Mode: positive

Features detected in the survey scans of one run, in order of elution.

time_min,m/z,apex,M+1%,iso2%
17.26,630.589,5.3e1,-,-
17.26,602.569,5.1e1,-,-
17.26,619.596,4.7e1,-,-
17.26,674.659,4.3e1,-,-
17.26,627.554,3.4e1,-,-
17.26,726.683,2.6e1,-,-
17.26,415.308,2.5e1,-,-
17.26,699.231,2.4e1,-,-
17.26,452.409,1.8e1,-,-
17.26,493.459,1.5e1,-,-
17.26,111.022,1.3e1,-,-
17.27,665.661,4.5e1,-,-
17.27,401.291,4.1e1,-,-
17.27,537.519,3.9e1,-,-
17.27,719.564,3.6e1,-,-
17.27,217.111,3.3e1,-,-
17.27,520.486,2.9e1,-,-
17.27,511.507,2.7e1,-,-
17.27,557.482,2.4e1,-,-
17.27,518.465,2.2e1,-,-
17.27,760.777,1.3e1,-,-
17.28,510.492,4.7e1,-,-
17.28,642.588,4.4e1,-,-
17.28,394.346,1.5e1,-,-
17.28,380.342,1.5e1,-,-
17.28,420.325,1.4e1,-,-
17.28,622.442,9.7e0,-,-
17.28,607.604,4.7e1,-,-
17.28,548.521,4.4e1,-,-
17.28,690.683,4.1e1,-,-
17.28,613.527,3.3e1,-,-
17.28,669.618,2.9e1,-,-
17.28,385.299,2.8e1,-,-
17.28,639.662,2.5e1,-,-
17.28,415.296,2.1e1,-,-
17.28,507.460,2.0e1,-,-
17.28,705.713,1.6e1,-,-
17.29,357.267,4.4e1,-,-
17.29,534.501,4.1e1,-,-
17.29,654.626,4.0e1,-,-
17.29,366.331,1.9e1,-,-
17.29,686.219,1.7e1,-,-
17.29,933.534,1.5e1,-,-
17.30,522.506,4.4e1,-,-
17.30,654.608,3.8e1,-,-
17.30,573.514,3.7e1,-,-
17.30,675.662,3.2e1,-,-
17.30,584.615,3.0e1,-,-
17.30,485.395,2.5e1,-,-
17.30,414.273,1.1e1,-,-
17.31,399.314,4.6e1,-,-
17.31,313.240,4.1e1,-,-
17.31,691.524,3.6e1,-,-
17.31,512.522,3.5e1,43,-
17.31,643.594,3.2e1,-,-
17.31,687.428,1.0e1,-,-
17.32,628.573,4.6e1,-,-
17.32,716.705,4.5e1,-,-
17.32,631.597,4.3e1,-,-
17.32,217.111,3.3e1,-,-
17.32,441.312,3.1e1,-,-
17.32,721.551,2.6e1,-,-
17.32,519.462,2.2e1,-,-
17.32,533.379,1.4e1,-,-
17.33,524.518,4.9e1,-,-
17.33,708.697,3.2e1,-,-
17.33,719.547,3.2e1,-,-
17.33,429.322,3.1e1,-,-
17.33,556.580,2.9e1,-,-
17.33,406.331,2.4e1,-,-
17.33,597.624,2.1e1,-,-
17.33,505.455,2.0e1,-,-
17.33,513.518,1.4e1,-,-
17.33,479.442,1.4e1,-,-
17.34,609.613,4.6e1,-,-
17.34,615.562,4.5e1,-,-
17.34,525.514,3.0e1,-,-
17.34,545.486,2.8e1,-,-
17.34,518.470,2.3e1,-,-
17.34,526.439,2.3e1,-,-
17.34,124.092,1.4e1,-,-
17.34,414.278,1.2e1,-,-
17.34,102.093,2.3e1,-,-
17.34,261.140,2.1e1,-,-
17.35,635.635,4.4e1,-,-
17.35,589.548,4.4e1,-,-
17.35,587.535,4.4e1,-,-
17.35,658.636,4.3e1,-,-
17.35,577.540,4.3e1,-,-
17.35,549.521,3.9e1,-,-
17.35,313.243,2.9e1,-,-
17.35,639.565,2.6e1,-,-
17.35,679.687,2.5e1,-,-
17.35,371.287,2.3e1,-,-
17.35,732.749,2.3e1,-,-
17.35,527.539,2.2e1,-,-
17.35,761.592,1.7e1,-,-
17.35,407.330,1.5e1,-,-
17.36,445.328,3.0e1,-,-
17.37,579.566,5.1e1,-,-
17.37,508.494,3.8e1,-,-
17.37,677.690,2.6e1,-,-
17.37,512.529,2.4e1,-,-
17.37,527.426,1.9e1,-,-
17.37,473.359,1.8e1,-,-
17.37,327.256,1.7e1,-,-
17.37,710.681,1.7e1,-,-
17.37,707.492,1.6e1,-,-
17.37,393.312,1.5e1,-,-
17.37,173.086,1.3e1,-,-
17.38,631.608,4.4e1,-,-
17.38,508.486,3.7e1,-,-
17.38,669.611,3.1e1,-,-
17.38,653.680,2.6e1,-,-
17.38,517.442,2.2e1,-,-
17.39,623.637,3.9e1,-,-
17.39,533.484,3.4e1,-,-
17.39,103.961,2.5e1,-,-
17.39,939.626,2.4e1,58,-
17.39,467.441,1.2e1,-,-
17.39,629.585,3.5e1,-,-
17.39,641.585,3.0e1,-,-
17.39,744.731,3.0e1,-,-
17.39,443.343,2.8e1,-,-
17.39,520.493,2.8e1,-,-
17.39,664.469,2.4e1,-,-
17.39,543.456,2.0e1,-,-
17.39,504.448,1.8e1,-,-
17.40,548.519,4.6e1,-,-
17.40,560.519,4.5e1,-,-
17.40,673.640,3.5e1,-,-
17.40,663.660,3.5e1,-,-
17.40,655.603,2.7e1,-,-
17.40,523.500,2.6e1,-,-
17.40,695.532,2.4e1,-,-
17.40,544.476,1.7e1,-,-
17.40,147.934,1.4e1,-,-
17.41,593.576,4.9e1,-,-
17.41,637.647,4.5e1,-,-
17.41,704.689,3.9e1,-,-
17.41,626.559,3.6e1,-,-
17.41,600.564,3.4e1,-,-
17.41,559.493,3.0e1,-,-
17.41,385.301,3.0e1,-,-
17.41,511.497,2.8e1,-,-
17.41,415.313,2.1e1,-,-
17.42,526.532,4.7e1,-,-
17.42,601.536,4.7e1,-,-
17.42,642.599,4.1e1,-,-
17.42,672.635,3.9e1,-,-
17.42,445.320,3.6e1,-,-
17.42,509.496,2.2e1,-,-
17.42,528.549,2.1e1,-,-
17.43,522.503,3.9e1,-,-
17.43,339.351,2.6e1,-,-
17.43,313.236,2.3e1,-,-
17.43,698.674,2.2e1,-,-
17.43,478.440,1.4e1,-,-
17.44,767.506,5.0e1,-,-
17.44,595.590,4.9e1,-,-
17.44,725.422,4.7e1,-,-
17.44,553.558,4.6e1,-,-
17.44,668.625,3.8e1,-,-
17.44,617.579,3.8e1,-,-
17.44,808.604,3.2e1,-,-
17.44,694.717,2.5e1,-,-
17.45,862.611,4.1e1,-,-
17.45,649.641,3.5e1,-,-
17.45,555.575,2.6e1,-,-
17.45,881.501,2.4e1,-,-
17.45,507.458,1.9e1,-,-
17.45,503.443,1.5e1,-,-
17.45,747.427,4.0e1,-,-
17.45,834.491,3.9e1,-,-
17.45,561.517,3.6e1,-,-
17.45,512.517,3.1e1,-,-
17.46,581.580,4.4e1,-,-
17.46,569.585,2.2e1,-,-
17.46,570.591,2.2e1,-,-
17.46,498.510,2.2e1,-,-
17.46,519.475,1.9e1,-,-
17.46,822.576,1.3e1,-,-
17.47,652.681,5.0e1,-,-
17.47,577.548,4.6e1,-,-
17.47,643.591,3.2e1,-,-
17.47,598.538,3.1e1,-,-
17.47,484.484,2.2e1,-,-
17.47,542.569,1.8e1,-,-
17.47,754.737,1.3e1,-,-
17.48,651.665,2.9e1,-,-
17.48,531.479,1.5e1,-,-
17.49,588.555,5.2e1,-,-
17.49,750.538,5.0e1,-,-
17.49,524.524,4.7e1,-,-
17.49,586.535,4.0e1,-,-
17.49,645.608,3.9e1,-,-
17.49,584.500,2.9e1,-,-
17.49,657.594,2.4e1,-,-
17.50,678.692,5.1e1,-,-
17.50,615.551,3.8e1,-,-
